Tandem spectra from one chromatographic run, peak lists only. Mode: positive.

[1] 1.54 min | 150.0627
<peaks>
77.039 , 346;
81.034 , 47;
95.048 , 90;
105.034 , 999;
106.041 , 69
</peaks>

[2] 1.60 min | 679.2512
<peaks>
60.082 , 54;
337.106 , 455;
338.105 , 143;
365.135 , 999;
366.143 , 230;
622.023 , 122
</peaks>

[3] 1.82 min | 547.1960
<peaks>
233.079 , 197;
337.103 , 999;
338.106 , 250;
339.108 , 44
</peaks>

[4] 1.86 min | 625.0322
<peaks>
477.989 , 45;
540.006 , 111;
558.017 , 38;
622.029 , 999;
623.031 , 188
</peaks>

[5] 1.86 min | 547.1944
<peaks>
233.075 , 115;
337.104 , 999;
338.104 , 170;
339.114 , 35
</peaks>

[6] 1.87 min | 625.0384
<peaks>
477.988 , 48;
540.006 , 125;
558.017 , 40;
622.029 , 999;
623.031 , 199
</peaks>

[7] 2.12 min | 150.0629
<peaks>
77.038 , 166;
81.034 , 33;
95.049 , 133;
105.034 , 999;
106.037 , 101
</peaks>

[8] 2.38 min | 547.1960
<peaks>
233.078 , 144;
234.079 , 39;
337.104 , 999;
338.107 , 170
</peaks>

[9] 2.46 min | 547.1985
<peaks>
233.078 , 145;
234.085 , 30;
337.104 , 999;
338.108 , 239;
339.112 , 44
</peaks>

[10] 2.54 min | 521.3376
<peaks>
102.091 , 380;
184.168 , 65;
302.193 , 172;
303.206 , 41;
337.101 , 33;
407.046 , 30;
485.357 , 999;
486.365 , 249;
487.372 , 63
</peaks>

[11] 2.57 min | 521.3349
<peaks>
102.092 , 350;
103.095 , 38;
123.109 , 34;
150.067 , 36;
184.169 , 62;
302.197 , 145;
337.108 , 47;
485.358 , 999;
486.363 , 214;
487.367 , 41
</peaks>

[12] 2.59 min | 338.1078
<peaks>
105.033 , 350;
130.998 , 179;
149.014 , 155;
160.989 , 233;
197.012 , 153;
338.110 , 999
</peaks>

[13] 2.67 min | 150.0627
<peaks>
77.038 , 291;
80.992 , 50;
95.048 , 111;
96.050 , 50;
105.033 , 999
</peaks>

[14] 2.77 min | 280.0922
<peaks>
92.050 , 212;
108.044 , 550;
109.048 , 31;
122.070 , 98;
124.087 , 999;
125.072 , 36;
125.090 , 77;
156.011 , 495;
157.014 , 45;
186.033 , 322;
187.037 , 46;
204.043 , 582;
205.046 , 65;
213.112 , 196;
214.115 , 41;
280.093 , 36
</peaks>

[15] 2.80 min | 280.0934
<peaks>
92.050 , 270;
93.055 , 31;
95.060 , 52;
108.044 , 611;
109.047 , 42;
122.071 , 87;
123.078 , 33;
124.087 , 999;
125.089 , 83;
156.011 , 466;
157.013 , 35;
186.033 , 326;
204.043 , 486;
205.046 , 45;
213.113 , 196
</peaks>

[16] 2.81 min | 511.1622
<peaks>
233.078 , 999;
234.081 , 152;
301.072 , 595;
302.073 , 77
</peaks>

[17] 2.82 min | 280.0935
<peaks>
92.050 , 294;
93.055 , 34;
95.061 , 51;
108.044 , 635;
109.047 , 46;
122.071 , 87;
123.078 , 34;
124.087 , 999;
125.089 , 74;
156.011 , 440;
157.014 , 34;
186.033 , 351;
204.043 , 449;
205.046 , 38;
213.113 , 199
</peaks>

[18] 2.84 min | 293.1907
<peaks>
81.069 , 168;
84.080 , 69;
99.044 , 109;
102.092 , 633;
123.116 , 244;
128.109 , 72;
145.049 , 569;
146.054 , 136;
160.990 , 134;
179.001 , 246;
184.168 , 53;
193.137 , 114;
197.014 , 96;
202.106 , 999;
203.110 , 99;
215.021 , 160;
228.126 , 44
</peaks>

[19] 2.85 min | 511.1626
<peaks>
226.025 , 31;
233.078 , 999;
234.082 , 134;
301.072 , 572;
302.077 , 112;
303.072 , 32
</peaks>

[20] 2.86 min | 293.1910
<peaks>
79.054 , 113;
81.071 , 126;
84.084 , 142;
95.084 , 71;
101.022 , 59;
102.092 , 544;
123.116 , 549;
128.105 , 65;
145.050 , 508;
160.990 , 155;
179.000 , 174;
193.138 , 118;
197.011 , 233;
202.107 , 999;
203.113 , 75;
215.021 , 181;
228.120 , 108;
291.153 , 54
</peaks>

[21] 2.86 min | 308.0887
<peaks>
65.039 , 97;
93.035 , 180;
95.060 , 122;
96.068 , 146;
105.035 , 93;
108.044 , 182;
120.044 , 540;
123.079 , 591;
124.086 , 999;
125.088 , 101;
136.039 , 283;
148.050 , 347;
184.006 , 480;
186.033 , 516;
204.042 , 539;
213.111 , 206;
241.107 , 585;
308.087 , 132
</peaks>

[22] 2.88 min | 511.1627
<peaks>
233.078 , 999;
234.083 , 89;
301.073 , 551;
302.075 , 102
</peaks>

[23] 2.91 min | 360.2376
<peaks>
84.079 , 93;
99.041 , 229;
102.092 , 629;
105.034 , 567;
106.087 , 71;
115.038 , 154;
123.115 , 307;
146.117 , 999;
147.120 , 76;
159.065 , 791;
163.074 , 512;
164.082 , 117;
184.174 , 69;
301.072 , 94;
317.040 , 221;
323.054 , 100;
335.053 , 124;
360.238 , 468
</peaks>

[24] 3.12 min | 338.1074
<peaks>
131.001 , 245;
160.992 , 328;
179.002 , 283;
197.011 , 314;
215.021 , 381;
261.953 , 181;
338.109 , 999
</peaks>

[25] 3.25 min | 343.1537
<peaks>
105.033 , 999;
106.036 , 91;
107.038 , 55;
131.003 , 86;
163.074 , 644;
164.079 , 197;
179.001 , 110;
197.010 , 94;
267.052 , 56
</peaks>

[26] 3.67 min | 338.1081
<peaks>
105.032 , 252;
131.001 , 642;
179.001 , 504;
197.012 , 287;
215.021 , 597;
285.053 , 262;
323.120 , 326;
338.109 , 999
</peaks>

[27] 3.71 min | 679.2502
<peaks>
337.104 , 548;
338.108 , 117;
365.083 , 55;
365.135 , 999;
366.138 , 251;
407.050 , 50;
622.029 , 95
</peaks>

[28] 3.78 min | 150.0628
<peaks>
77.039 , 352;
95.049 , 78;
105.034 , 999;
106.036 , 122;
108.060 , 35
</peaks>

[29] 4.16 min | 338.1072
<peaks>
105.033 , 198;
131.002 , 194;
160.988 , 189;
167.024 , 236;
178.999 , 220;
197.011 , 423;
209.078 , 184;
215.019 , 220;
267.050 , 264;
338.109 , 999
</peaks>

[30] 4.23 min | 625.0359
<peaks>
477.990 , 46;
540.005 , 116;
558.015 , 37;
622.029 , 999;
623.032 , 199
</peaks>

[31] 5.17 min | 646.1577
<peaks>
168.076 , 322;
229.070 , 56;
243.088 , 57;
244.094 , 100;
259.117 , 928;
260.118 , 144;
261.120 , 85;
305.070 , 999;
306.072 , 116;
323.080 , 237;
324.089 , 42;
337.105 , 508;
644.002 , 65
</peaks>

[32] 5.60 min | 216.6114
<peaks>
105.033 , 301;
140.039 , 560;
141.043 , 211;
158.049 , 999;
164.038 , 377;
176.058 , 962;
181.032 , 386;
182.048 , 254;
192.090 , 848;
193.999 , 316;
194.071 , 603;
195.083 , 233;
200.058 , 347;
200.091 , 318;
202.089 , 424;
208.108 , 432;
209.100 , 637;
215.020 , 366
</peaks>

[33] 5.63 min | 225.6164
<peaks>
84.961 , 174;
140.038 , 284;
158.047 , 743;
161.035 , 178;
164.037 , 277;
167.018 , 212;
168.995 , 159;
176.059 , 999;
181.026 , 297;
182.047 , 168;
192.086 , 445;
194.071 , 664;
200.059 , 193;
202.091 , 168;
209.098 , 154;
217.049 , 274;
217.112 , 637;
218.066 , 188
</peaks>

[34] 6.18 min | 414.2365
<peaks>
133.024 , 19;
329.169 , 47;
330.176 , 25;
396.224 , 364;
397.227 , 97;
398.233 , 22;
414.236 , 999
</peaks>

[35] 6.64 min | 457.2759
<peaks>
457.275 , 999
</peaks>

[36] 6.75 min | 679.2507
<peaks>
337.105 , 534;
338.106 , 111;
365.136 , 999;
366.137 , 275;
367.142 , 41
</peaks>

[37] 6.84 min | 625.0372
<peaks>
477.988 , 47;
540.005 , 126;
558.017 , 38;
622.029 , 999;
623.031 , 179
</peaks>

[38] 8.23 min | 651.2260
<peaks>
337.104 , 999;
338.109 , 217;
525.188 , 70;
581.246 , 240;
582.251 , 40;
637.311 , 182;
638.312 , 65
</peaks>

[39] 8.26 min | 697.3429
<peaks>
337.022 , 43;
393.084 , 52;
525.180 , 135;
526.180 , 42;
581.243 , 391;
582.247 , 195;
637.304 , 320;
638.306 , 92;
639.315 , 41;
659.290 , 999;
660.292 , 314
</peaks>

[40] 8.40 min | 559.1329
<peaks>
73.047 , 36;
224.063 , 24;
225.047 , 45;
281.055 , 31;
299.063 , 42;
337.106 , 51;
357.069 , 77;
359.066 , 32;
559.131 , 999
</peaks>

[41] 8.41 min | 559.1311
<peaks>
223.065 , 59;
224.067 , 20;
225.062 , 47;
227.038 , 18;
285.013 , 21;
286.014 , 20;
287.010 , 26;
299.063 , 37;
300.063 , 20;
301.059 , 41;
302.048 , 22;
337.104 , 21;
355.071 , 20;
357.067 , 93;
372.109 , 23;
559.131 , 999
</peaks>

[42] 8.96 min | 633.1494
<peaks>
73.048 , 23;
223.061 , 61;
224.063 , 33;
225.060 , 36;
268.996 , 27;
286.013 , 21;
297.080 , 25;
299.059 , 58;
300.058 , 23;
301.059 , 48;
355.072 , 62;
356.066 , 39;
357.068 , 114;
358.069 , 62;
359.068 , 23;
361.031 , 22;
431.089 , 21;
633.149 , 999
</peaks>

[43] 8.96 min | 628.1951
<peaks>
73.047 , 92;
223.063 , 513;
224.064 , 110;
225.042 , 230;
267.000 , 110;
281.052 , 118;
285.008 , 373;
286.007 , 85;
299.061 , 481;
341.019 , 82;
355.070 , 999;
356.072 , 305;
357.068 , 192;
359.028 , 294;
360.024 , 100;
371.099 , 267;
373.096 , 82;
429.079 , 78
</peaks>

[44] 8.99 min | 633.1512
<peaks>
223.066 , 68;
225.058 , 60;
227.040 , 23;
281.052 , 22;
285.011 , 36;
286.010 , 26;
287.009 , 31;
299.066 , 30;
300.063 , 35;
301.059 , 60;
355.069 , 78;
356.068 , 55;
357.069 , 149;
358.067 , 52;
360.030 , 37;
361.027 , 24;
373.099 , 51;
633.150 , 999
</peaks>

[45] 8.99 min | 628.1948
<peaks>
149.045 , 83;
223.062 , 679;
224.066 , 74;
225.043 , 280;
266.999 , 150;
281.051 , 162;
285.009 , 427;
286.008 , 98;
287.008 , 79;
299.061 , 526;
300.058 , 102;
341.017 , 124;
355.069 , 999;
356.070 , 378;
357.068 , 248;
359.028 , 239;
371.102 , 217;
429.090 , 77
</peaks>

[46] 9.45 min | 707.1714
<peaks>
167.050 , 36;
184.886 , 35;
223.061 , 39;
284.814 , 36;
285.005 , 43;
287.006 , 35;
299.064 , 34;
337.107 , 36;
355.068 , 64;
356.071 , 49;
357.064 , 138;
361.027 , 32;
365.142 , 78;
371.099 , 36;
372.104 , 51;
373.098 , 33;
431.089 , 33;
707.170 , 999
</peaks>

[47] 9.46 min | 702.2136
<peaks>
223.063 , 383;
225.043 , 145;
281.052 , 134;
285.009 , 259;
297.082 , 149;
299.061 , 457;
341.017 , 131;
355.070 , 999;
356.070 , 430;
357.066 , 99;
359.029 , 324;
360.028 , 127;
361.029 , 86;
371.102 , 318;
372.102 , 90;
373.097 , 87;
429.086 , 273;
430.089 , 115
</peaks>

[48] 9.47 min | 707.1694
<peaks>
223.064 , 51;
224.061 , 23;
281.049 , 22;
285.012 , 24;
299.062 , 42;
300.064 , 26;
301.057 , 30;
302.057 , 26;
355.070 , 90;
356.069 , 63;
357.069 , 77;
358.067 , 44;
359.025 , 29;
360.022 , 28;
361.027 , 56;
373.096 , 38;
431.087 , 34;
707.168 , 999
</peaks>

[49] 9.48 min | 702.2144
<peaks>
223.063 , 410;
224.062 , 110;
225.043 , 180;
281.051 , 113;
285.008 , 242;
297.083 , 110;
299.062 , 390;
300.063 , 112;
341.019 , 182;
355.069 , 999;
356.069 , 364;
357.067 , 175;
359.028 , 368;
360.028 , 114;
361.028 , 106;
371.100 , 272;
372.100 , 98;
429.086 , 204
</peaks>

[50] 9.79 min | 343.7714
<peaks>
80.948 , 81;
88.078 , 52;
102.096 , 55;
105.034 , 197;
117.104 , 48;
163.075 , 202;
341.361 , 999
</peaks>

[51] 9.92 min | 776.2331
<peaks>
149.045 , 101;
167.055 , 95;
223.064 , 312;
281.053 , 140;
285.010 , 180;
297.080 , 158;
299.060 , 392;
300.065 , 99;
301.060 , 82;
355.071 , 999;
356.069 , 326;
357.070 , 210;
359.026 , 336;
360.031 , 85;
371.102 , 321;
372.101 , 100;
373.095 , 109;
429.088 , 160
</peaks>

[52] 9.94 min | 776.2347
<peaks>
223.063 , 295;
224.065 , 81;
225.044 , 78;
281.050 , 150;
285.008 , 196;
297.081 , 123;
299.062 , 395;
300.063 , 100;
341.019 , 126;
355.070 , 999;
356.070 , 289;
357.067 , 203;
359.028 , 309;
360.029 , 121;
371.102 , 361;
372.101 , 103;
415.037 , 78;
429.090 , 256
</peaks>

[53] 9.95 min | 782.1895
<peaks>
167.055 , 73;
224.065 , 86;
285.014 , 86;
299.063 , 87;
300.060 , 131;
301.055 , 92;
337.106 , 62;
355.072 , 232;
356.071 , 149;
357.065 , 319;
358.068 , 162;
359.027 , 72;
361.030 , 104;
371.095 , 94;
372.097 , 95;
373.097 , 96;
460.976 , 62;
782.188 , 999
</peaks>

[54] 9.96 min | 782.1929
<peaks>
149.041 , 108;
190.903 , 78;
223.061 , 155;
285.006 , 97;
287.007 , 98;
299.063 , 135;
300.064 , 85;
302.062 , 104;
342.020 , 67;
355.070 , 69;
356.069 , 185;
357.067 , 287;
358.065 , 104;
359.030 , 111;
361.026 , 112;
362.027 , 137;
782.189 , 999
</peaks>

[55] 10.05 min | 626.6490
<peaks>
190.899 , 78;
285.015 , 34;
331.956 , 49;
333.956 , 32;
355.075 , 55;
394.970 , 39;
456.994 , 43;
477.992 , 68;
478.988 , 112;
540.004 , 81;
541.007 , 169;
542.014 , 77;
559.024 , 60;
560.020 , 36;
622.030 , 131;
623.033 , 999;
624.033 , 865;
625.040 , 127
</peaks>

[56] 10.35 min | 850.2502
<peaks>
223.064 , 164;
281.050 , 114;
285.009 , 170;
297.082 , 64;
299.061 , 287;
300.065 , 100;
341.017 , 105;
355.070 , 999;
356.070 , 318;
357.067 , 193;
359.029 , 290;
360.026 , 106;
371.102 , 335;
372.099 , 81;
373.099 , 55;
429.089 , 258;
430.087 , 114;
445.124 , 99
</peaks>

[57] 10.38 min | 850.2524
<peaks>
223.063 , 147;
281.052 , 107;
285.009 , 135;
297.079 , 93;
299.064 , 299;
300.064 , 89;
341.019 , 110;
355.071 , 999;
356.069 , 357;
357.067 , 156;
359.029 , 330;
371.101 , 300;
372.103 , 113;
373.098 , 85;
429.088 , 274;
430.087 , 97;
431.086 , 88;
445.122 , 94
</peaks>

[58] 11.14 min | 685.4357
<peaks>
223.096 , 23;
288.156 , 19;
685.436 , 999
</peaks>

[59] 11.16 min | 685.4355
<peaks>
80.948 , 10;
195.099 , 12;
239.127 , 13;
337.106 , 13;
685.437 , 999
</peaks>

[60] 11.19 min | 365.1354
<peaks>
80.949 , 101;
163.073 , 70;
193.081 , 62;
243.096 , 100;
307.154 , 80;
365.136 , 999
</peaks>

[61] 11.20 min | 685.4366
<peaks>
123.042 , 16;
132.986 , 10;
325.166 , 10;
685.436 , 999
</peaks>

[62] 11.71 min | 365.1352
<peaks>
80.949 , 49;
90.977 , 224;
123.042 , 53;
158.964 , 129;
162.050 , 86;
162.995 , 100;
193.086 , 52;
209.081 , 54;
226.951 , 54;
237.107 , 92;
243.097 , 45;
365.136 , 999
</peaks>

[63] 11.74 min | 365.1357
<peaks>
90.977 , 269;
105.036 , 73;
153.096 , 45;
154.971 , 61;
158.963 , 104;
161.018 , 45;
162.049 , 50;
162.993 , 46;
163.071 , 47;
164.074 , 46;
179.069 , 60;
181.052 , 45;
183.060 , 50;
226.947 , 60;
231.059 , 46;
293.136 , 64;
363.146 , 46;
365.136 , 999
</peaks>

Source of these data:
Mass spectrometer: maXis
Sample: run type: blank
Data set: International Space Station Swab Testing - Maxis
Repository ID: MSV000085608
